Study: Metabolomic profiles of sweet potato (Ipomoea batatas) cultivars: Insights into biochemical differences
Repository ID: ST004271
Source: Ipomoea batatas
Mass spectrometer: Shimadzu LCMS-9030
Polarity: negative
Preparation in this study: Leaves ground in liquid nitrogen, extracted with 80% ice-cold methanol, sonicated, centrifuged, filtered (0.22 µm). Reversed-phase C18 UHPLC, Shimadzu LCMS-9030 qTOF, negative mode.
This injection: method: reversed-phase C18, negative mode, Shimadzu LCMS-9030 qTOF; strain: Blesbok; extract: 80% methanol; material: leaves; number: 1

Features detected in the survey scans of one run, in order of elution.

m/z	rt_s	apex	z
423.7428	502	1.1e3	-
423.8421	502	1.0e3	-
543.2118	502	9.5e2	-
421.3542	502	2.9e3	-
423.7026	502	1.3e3	-
423.5781	502	1.0e3	-
424.3650	502	1.7e3	3
525.1795	503	1.0e3	-
473.2684	503	2.6e3	1
660.4710	503	1.2e3	-
710.4861	504	1.1e3	-
423.8937	504	1.0e3	-
424.5820	504	1.1e3	-
423.4889	504	1.5e3	-
424.3866	504	1.6e3	-
423.4783	504	1.1e3	-
794.5195	504	9.2e2	-
659.4675	505	2.4e3	-
423.5200	505	1.1e3	-
577.2706	505	9.7e2	-
421.3719	505	9.6e2	-
509.2896	506	2.2e3	-
872.5222	507	3.6e3	-
787.5792	507	1.9e3	-
423.7670	508	9.1e2	-
740.5708	508	1.6e3	-
776.5472	508	2.2e3	1
786.5756	508	3.4e3	-
193.0507	508	1.1e3	-
327.2910	509	3.4e3	1
583.3171	509	1.9e3	-
389.2701	509	9.9e2	-
873.5253	509	2.2e3	1
458.3759	509	1.4e3	-
778.5475	509	1.2e3	-
409.3121	509	2.6e3	-
321.2112	510	1.1e3	-
423.5132	511	1.0e3	-
341.2700	511	1.5e3	-
424.3661	513	1.0e3	-
